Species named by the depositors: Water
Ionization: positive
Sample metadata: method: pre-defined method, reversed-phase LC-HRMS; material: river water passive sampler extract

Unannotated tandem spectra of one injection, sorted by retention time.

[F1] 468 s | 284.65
{"ms2": [[213.121,54],[199.110,56],[195.115,55],[173.095,63],[169.095,55],[161.093,53],[159.116,58],[159.080,54],[157.100,74],[157.096,88],[149.093,53],[147.079,54],[147.076,61],[145.099,71],[143.084,81],[135.080,65],[133.097,70],[131.082,67],[121.062,60],[119.085,100],[107.081,52],[105.066,86]]}

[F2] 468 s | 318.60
{"ms2": [[315.195,59],[315.165,68],[315.160,67],[315.155,71],[315.150,63],[313.180,59],[313.172,65],[312.130,57],[311.166,61],[211.112,58],[173.091,63],[171.113,60],[161.093,76],[159.112,73],[157.100,56],[149.093,60],[145.097,70],[143.085,60],[135.077,64],[121.062,59],[119.082,100],[79.052,62]]}

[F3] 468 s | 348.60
{"ms2": [[345.167,57],[343.165,46],[343.154,54],[335.158,43],[335.148,47],[333.177,43],[333.159,51],[331.192,49],[331.156,65],[329.166,46],[173.096,43],[169.097,44],[157.098,61],[145.099,54],[135.078,53],[133.098,43],[124.998,100],[123.077,48],[119.082,50],[109.063,48],[107.083,45],[105.070,42]]}

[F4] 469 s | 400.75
{"ms2": [[399.177,23],[391.176,29],[389.171,34],[387.177,52],[385.158,35],[383.188,22],[383.149,25],[381.170,28],[379.186,23],[377.179,27],[375.178,30],[373.163,30],[207.090,100]]}

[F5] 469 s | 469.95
{"ms2": [[463.217,56],[461.219,51],[459.222,65],[459.201,63],[459.174,45],[457.200,47],[455.176,45],[453.186,43],[449.206,51],[447.211,54],[447.182,47],[445.213,54],[445.189,53],[443.201,53],[443.174,45],[441.220,46],[435.207,43],[433.180,48],[207.090,100]]}

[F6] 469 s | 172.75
{"ms2": [[143.082,3],[142.075,4],[141.071,4],[141.067,4],[131.086,3],[131.083,5],[129.068,7],[128.058,7],[127.017,3],[119.084,7],[117.069,5],[115.053,9],[107.084,3],[105.067,11],[98.982,100],[93.068,4],[91.053,15],[80.972,13],[79.052,7],[77.037,7],[67.052,6],[55.052,5]]}

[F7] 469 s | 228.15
{"ms2": [[223.143,43],[165.049,39],[157.100,55],[155.083,41],[145.099,53],[143.082,55],[142.075,40],[141.067,41],[139.029,41],[131.085,73],[129.069,67],[128.058,61],[119.084,86],[117.067,59],[115.053,52],[107.084,39],[105.067,100],[93.068,50],[91.053,100],[81.067,42],[79.052,41],[55.054,63]]}

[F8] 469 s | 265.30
{"ms2": [[199.112,57],[183.113,60],[173.093,59],[171.115,53],[171.111,61],[169.103,53],[169.097,57],[157.100,96],[156.090,50],[155.085,53],[147.077,51],[145.101,71],[145.097,61],[143.084,71],[142.075,58],[133.098,58],[131.085,62],[129.068,62],[119.084,100],[105.067,89],[91.053,49],[81.068,56]]}

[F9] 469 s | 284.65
{"ms2": [[225.129,61],[199.112,75],[183.113,59],[173.095,83],[171.115,85],[171.111,55],[169.099,58],[159.116,75],[157.102,64],[157.096,78],[147.083,58],[145.101,72],[145.096,70],[143.082,96],[135.078,61],[133.100,68],[131.083,60],[119.085,70],[119.082,97],[107.083,64],[105.070,89],[105.067,100]]}

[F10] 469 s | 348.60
{"ms2": [[345.170,35],[345.165,34],[345.160,35],[343.180,41],[343.162,39],[343.154,35],[341.176,35],[335.158,42],[215.104,35],[173.095,34],[149.092,36],[145.102,42],[145.099,42],[135.078,46],[133.098,39],[131.085,34],[131.082,36],[124.997,100],[119.085,47],[107.086,37],[107.083,37],[105.067,52]]}

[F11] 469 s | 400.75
{"ms2": [[393.219,40],[393.191,39],[391.201,45],[391.181,41],[389.188,52],[389.160,55],[387.177,66],[387.155,46],[385.163,60],[385.147,57],[379.194,42],[377.204,42],[377.163,43],[375.178,56],[373.161,55],[207.088,100]]}

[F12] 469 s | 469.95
{"ms2": [[463.217,30],[461.219,34],[459.234,32],[459.222,41],[459.198,36],[457.221,31],[457.200,40],[455.209,30],[447.202,35],[447.164,31],[445.207,41],[445.186,29],[443.207,31],[443.192,31],[441.191,31],[435.190,28],[433.195,28],[207.092,100]]}
